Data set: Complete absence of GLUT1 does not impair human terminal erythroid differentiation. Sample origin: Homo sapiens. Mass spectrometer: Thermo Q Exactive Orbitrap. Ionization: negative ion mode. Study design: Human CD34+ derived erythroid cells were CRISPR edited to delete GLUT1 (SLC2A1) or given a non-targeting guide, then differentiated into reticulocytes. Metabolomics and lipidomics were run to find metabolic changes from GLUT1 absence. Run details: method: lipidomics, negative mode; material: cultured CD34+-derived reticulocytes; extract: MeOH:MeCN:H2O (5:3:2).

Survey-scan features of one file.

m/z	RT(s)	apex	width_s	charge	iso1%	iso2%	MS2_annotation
340.9168	16	1.2e6	6	-	-	-
496.8704	16	1.0e6	4	-	-	-
494.8729	16	1.0e6	4	-	-	-
438.9114	16	1.0e6	5	-	-	-
398.8930	16	9.9e5	5	-	-	-
174.9301	16	9.4e5	5	-	-	-
578.8738	16	8.7e5	4	-	-	-
272.9082	16	8.6e5	5	-	-	-
412.8699	16	8.5e5	4	-	-	-
200.9719	16	8.4e5	6	-	-	-
414.8670	16	7.8e5	4	-	-	-
316.8719	16	7.4e5	4	-	-	-
504.9409	16	7.3e5	4	-	-	-
260.9104	16	6.7e5	5	-	-	-
143.0338	16	6.0e5	6	-	-	-
562.8997	16	5.9e5	5	-	-	-
274.9054	16	5.9e5	5	-	-	-
163.0602	16	4.8e5	8	-	-	-
332.8463	16	4.6e5	6	-	-	-
342.9310	16	4.5e5	4	-	-	-
250.8604	16	4.0e5	6	-	-	-
398.8752	16	3.9e5	4	-	-	-
334.8433	16	3.7e5	6	-	-	-
260.9283	16	3.6e5	4	-	-	-
305.0231	17	1.6e7	6	1	9	2
387.0262	17	1.4e7	6	1	11	2
223.0195	17	9.6e6	6	1	7	-
469.0292	17	6.9e6	5	1	13	-
362.9819	17	6.1e6	5	-	-	-
280.9786	17	6.1e6	6	-	-	-
282.9578	17	3.5e6	6	-	-	-
551.0325	17	3.3e6	5	1	17	-
444.9849	17	2.9e6	5	-	-	-
378.9557	17	2.7e6	6	-	-	-
460.9590	17	2.3e6	6	1	12	43
178.9718	17	2.1e6	8	-	-	-
282.9756	17	2.0e6	6	-	-	-
542.9621	17	2.0e6	5	1	13	39
364.9787	17	1.9e6	5	-	-	-
298.9316	17	1.9e6	6	-	-	-
296.9525	17	1.7e6	6	-	-	-
364.9608	17	1.6e6	6	-	-	-
380.9347	17	1.4e6	5	-	-	-
624.9653	17	1.4e6	5	1	22	33
633.0357	17	1.4e6	5	-	-	-
476.9327	17	1.1e6	5	-	-	-
380.9530	17	1.0e6	5	-	-	-
274.8873	17	1.0e6	7	-	-	-
520.9148	17	9.6e5	5	-	-	-
706.9683	17	9.3e5	5	-	-	-
446.9817	17	9.1e5	6	-	-	-
446.9640	17	9.0e5	5	-	-	-
200.9539	17	8.7e5	8	-	-	-
394.9295	17	8.0e5	5	-	-	-
239.0770	17	7.2e5	6	-	-	-
715.0388	17	6.6e5	5	-	-	-
698.8980	17	5.9e5	4	-	-	-
788.9713	17	5.4e5	5	-	-	-
618.8935	17	5.2e5	4	-	-	-
520.8962	17	5.0e5	5	-	-	-
171.0266	17	4.8e5	6	-	-	-
478.9297	17	4.8e5	5	-	-	-
260.9758	17	4.8e5	8	-	-	-
690.9945	17	4.2e5	4	-	-	-
780.9009	17	4.2e5	4	-	-	-
782.8992	17	3.9e5	4	-	-	-
203.0320	17	3.9e5	4	-	-	-
632.8686	17	3.6e5	5	-	-	-
796.8752	17	3.4e5	4	-	-	-
634.8671	17	3.2e5	5	-	-	-
372.8643	17	2.6e5	6	-	-	-
440.8906	17	2.4e5	5	-	-	-
132.9451	17	2.4e5	5	-	-	-
212.0647	17	2.4e5	5	-	-	-
552.8624	17	2.1e5	4	-	-	-
141.0157	19	4.1e7	7	1	5	1
403.0000	19	5.6e6	5	1	11	7
485.0033	19	4.4e6	5	1	12	8
320.9970	19	4.0e6	5	1	9	6
567.0063	19	3.1e6	5	1	15	7
156.9898	19	2.8e6	7	-	-	-
649.0097	19	1.9e6	5	1	18	-
500.9774	19	1.8e6	5	-	-	-
582.9803	19	1.8e6	5	1	14	14
418.9741	19	1.6e6	5	1	11	16
558.9357	19	1.3e6	5	-	-	-
664.9835	19	1.3e6	5	-	-	-
640.9390	19	1.2e6	5	-	-	-
238.9936	19	1.0e6	6	-	-	-
731.0128	19	9.7e5	5	-	-	-
722.9423	19	8.9e5	5	-	-	-
462.9380	19	8.7e5	5	-	-	-
746.9866	19	8.7e5	5	-	-	-
336.9711	19	7.5e5	5	-	-	-
680.9573	19	6.7e5	4	-	-	-
656.9129	19	6.5e5	4	-	-	-
171.1017	19	6.1e5	9	-	-	-
396.9086	19	5.8e5	6	-	-	-
544.9404	19	5.7e5	5	-	-	-
574.9097	19	5.6e5	5	-	-	-
598.9541	19	5.6e5	4	-	-	-
738.9161	19	5.1e5	5	-	-	-
560.9334	19	5.1e5	5	-	-	-
813.0159	19	4.7e5	5	-	-	-
314.9057	19	4.6e5	6	-	-	-
642.9385	19	4.4e5	5	-	-	-
516.9508	19	3.9e5	4	-	-	-
396.9267	19	3.8e5	5	-	-	-
312.9266	19	3.7e5	5	-	-	-
664.9005	19	3.6e5	4	-	-	-
528.9667	19	3.5e5	5	-	-	-
560.9140	19	3.4e5	4	-	-	-
708.9681	19	3.3e5	5	-	-	-
716.8709	19	3.3e5	5	-	-	-
434.9476	19	3.0e5	4	-	-	-
730.9299	19	3.0e5	4	-	-	-
492.9069	19	3.0e5	5	-	-	-
576.9078	19	2.9e5	4	-	-	-
624.8819	19	2.9e5	4	-	-	-
648.9263	19	2.9e5	4	-	-	-
582.8968	19	2.8e5	4	-	-	-
746.9045	19	2.8e5	4	-	-	-
454.8674	19	2.7e5	6	-	-	-
464.2071	19	2.6e5	7	-	-	-
722.8592	19	2.6e5	4	-	-	-
291.0076	19	2.4e5	5	-	-	-
158.9879	19	2.2e5	6	-	-	-
290.8611	19	2.1e5	4	-	-	-
738.8332	19	2.0e5	4	-	-	-
558.8524	19	1.9e5	4	-	-	-
626.8794	19	1.9e5	4	-	-	-
345.0155	20	5.8e5	5	-	-	-
263.0124	20	4.1e5	5	-	-	-
360.9897	20	3.4e5	5	-	-	-
442.9926	20	2.8e5	4	-	-	-
427.0177	20	2.1e5	5	-	-	-
606.9411	20	2.1e5	3	-	-	-
161.0445	22	1.4e6	20	1	6	-
225.1491	22	3.9e5	3	-	-	-
195.0655	22	3.1e5	3	-	-	-
242.1759	25	4.7e5	3	1	12	-	C13H24NO3-
144.0443	26	3.0e5	4	1	10	-
129.0908	27	3.9e5	4	1	8	-
237.1129	28	2.6e5	4	1	13	-
213.1491	28	2.4e5	7	1	12	-
237.1492	28	2.4e5	3	1	14	-
215.1104	28	2.2e5	4	1	16	-
165.0398	28	2.3e5	6	-	-	-
221.1178	29	9.9e6	3	1	14	1
303.1214	29	6.0e5	4	1	17	-
209.1541	29	2.5e5	5	1	14	-
243.0999	29	1.9e5	4	1	16	-
327.1813	31	5.3e5	4	1	19	-
269.1758	31	4.7e5	4	1	16	-	C15H25O4-
329.1428	33	4.3e5	4	1	18	5
307.1551	35	3.8e5	4	1	19	-
293.1759	36	3.3e5	5	1	20	-
277.1444	37	2.9e5	5	1	19	-
265.1808	37	4.9e5	5	1	17	-
291.1602	37	3.0e5	5	1	19	-
309.1707	38	3.9e6	4	1	19	2
209.1541	38	3.0e5	4	1	13	-
143.1065	43	1.8e7	5	1	0	-
144.1099	43	1.6e6	5	1	3	-
225.1103	43	1.4e6	4	1	12	1
247.1701	44	2.0e5	5	1	18	-
255.0792	45	6.8e5	5	1	15	33
309.1707	48	3.8e6	6	1	18	2	C17H25O5-
231.1750	49	3.3e5	5	1	19	-
263.1652	50	3.0e5	6	1	17	-
209.1541	55	7.3e5	4	1	14	-
249.1129	57	4.3e5	4	1	13	-	C14H17O4-
136.8904	58	2.5e5	19	-	-	-
339.1811	58	7.7e5	5	1	20	3	C18H27O6-
217.0864	59	3.3e6	4	1	14	-
249.1858	59	3.3e5	4	1	18	-
391.1527	60	6.8e5	4	1	25	-
609.3409	60	4.1e5	3	1	35	-
136.8904	60	3.8e5	6	-	-	-
291.1602	60	3.5e5	4	1	24	64
378.1530	60	3.0e5	4	1	20	-
193.1589	60	2.5e5	4	1	18	-
293.1757	60	7.3e7	4	1	19	2
236.1049	60	2.5e7	4	1	13	1
221.1541	60	1.6e7	4	1	15	1
375.1786	60	3.5e6	5	1	22	3
220.1462	60	3.1e6	4	-	-	-
277.1807	60	1.4e6	4	1	20	-
134.8934	60	1.1e6	20	-	-	-
587.3589	60	1.0e6	4	1	42	10
329.1523	60	7.6e5	4	1	19	35
192.1147	60	5.1e5	4	1	13	-
351.1342	60	4.7e5	5	1	16	30
393.1010	60	4.7e5	4	1	26	-
185.5546	60	3.5e5	4	-	-	-
356.1715	60	3.4e5	4	1	18	-
457.1820	60	2.3e5	5	1	23	-
197.1538	60	2.2e5	4	1	13	-
241.1442	60	2.1e5	4	1	16	-
180.8586	61	2.7e5	29	-	-	-
